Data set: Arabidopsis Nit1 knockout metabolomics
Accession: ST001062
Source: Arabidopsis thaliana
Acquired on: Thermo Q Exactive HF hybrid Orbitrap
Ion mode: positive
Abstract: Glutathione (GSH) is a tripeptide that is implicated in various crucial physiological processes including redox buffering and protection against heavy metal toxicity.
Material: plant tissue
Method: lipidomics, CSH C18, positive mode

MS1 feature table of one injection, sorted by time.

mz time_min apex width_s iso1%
214.0994 8.92 8.4e5 3 -
962.8190 8.92 5.7e5 3 79
913.6688 8.93 1.1e6 4 71
919.7508 8.93 6.4e5 4 -
765.6388 8.94 9.2e5 5 -
798.7133 8.94 7.6e5 9 -
717.6748 8.94 7.5e5 8 -
543.4929 8.94 6.3e5 5 -
882.7344 8.94 5.9e5 4 60
704.6351 8.96 4.6e6 8 55
764.6354 8.96 1.1e6 6 -
709.5911 8.96 5.9e5 4 50
799.7172 8.96 5.4e5 7 -
614.5886 8.97 6.5e5 4 45
214.1006 8.97 1.1e6 5 -
214.0803 8.98 1.5e6 6 -
611.5558 8.99 8.8e5 10 54
896.7874 8.99 5.8e5 6 66
1016.8448 9.00 3.3e6 7 65
413.2665 9.00 2.2e6 15 -
1022.8030 9.00 1.2e6 6 45
744.6665 9.00 1.1e6 4 63
191.0705 9.00 9.7e5 11 -
901.7423 9.00 7.5e5 5 77
226.9515 9.00 7.2e5 23 -
1021.7996 9.03 1.8e6 7 -
746.0020 9.03 7.2e5 3 102
684.6299 9.03 6.1e5 4 59
214.1021 9.05 1.3e6 7 -
814.6538 9.06 5.9e5 4 72
756.7021 9.08 3.5e6 4 54
686.6456 9.08 2.4e6 3 54
956.8072 9.08 7.4e5 4 67
413.3780 9.08 5.8e5 4 41
129.1024 9.08 5.8e5 17 -
688.6609 9.10 1.5e6 4 46
1114.3005 9.10 6.0e5 3 93
188.0549 9.11 8.8e5 46 -
763.6764 9.12 1.9e6 5 67
177.1639 9.12 1.5e6 5 -
325.2894 9.12 8.9e5 5 -
367.3363 9.12 7.2e5 5 -
341.3206 9.13 3.7e6 4 30
149.1326 9.13 2.8e6 5 10
259.2421 9.13 2.3e6 4 27
785.6700 9.13 2.1e6 4 -
273.2578 9.13 1.8e6 4 -
285.2579 9.13 1.7e6 4 -
489.4460 9.13 1.1e6 4 -
353.3206 9.13 1.1e6 4 -
747.6806 9.13 8.9e5 3 66
812.2845 9.13 8.7e5 2 -
559.5240 9.13 8.1e5 3 19
813.7623 9.13 6.9e5 3 -
758.6794 9.13 6.6e5 3 -
287.2735 9.13 6.6e5 4 -
133.1012 9.13 6.1e5 5 -
175.1483 9.13 5.8e5 3 -
759.5100 9.13 5.7e5 2 -
530.4810 9.13 5.7e5 2 -
194.1211 9.13 5.6e5 2 -
196.4305 9.13 5.0e6 4 -
545.5087 9.13 3.9e6 4 45
409.3831 9.13 3.7e6 5 40
196.4364 9.13 3.4e6 4 -
395.3675 9.13 3.2e6 5 35
477.4460 9.13 3.1e6 4 42
811.7442 9.13 2.7e6 4 59
421.3832 9.13 2.7e6 4 -
189.1639 9.13 2.7e6 4 -
792.6983 9.13 2.6e6 5 -
449.4145 9.13 2.5e6 5 47
191.1795 9.13 2.4e6 4 -
205.1953 9.13 2.2e6 4 -
667.6181 9.13 2.1e6 5 48
599.5557 9.13 2.1e6 4 47
531.4928 9.13 1.9e6 4 38
744.6668 9.13 1.8e6 5 -
245.2266 9.13 1.8e6 4 -
163.1482 9.13 1.7e6 5 -
231.2109 9.13 1.6e6 4 -
613.5716 9.13 1.5e6 4 60
257.2265 9.13 1.4e6 4 -
463.4302 9.13 1.4e6 5 -
742.6202 9.13 1.2e6 4 -
135.1169 9.13 1.1e6 5 -
196.1743 9.13 1.1e6 5 -
313.2892 9.13 1.1e6 5 -
517.4775 9.13 1.1e6 4 49
543.4928 9.13 1.0e6 6 -
812.3007 9.13 1.0e6 4 -
423.3990 9.13 9.1e5 4 -
219.2109 9.13 9.0e5 4 -
137.1326 9.13 8.8e5 4 -
491.4612 9.13 8.8e5 3 -
247.2422 9.13 7.8e5 2 -
747.6073 9.13 7.8e5 8 -
299.2737 9.13 7.6e5 4 -
557.5090 9.13 7.6e5 4 -
393.3520 9.13 7.4e5 4 -
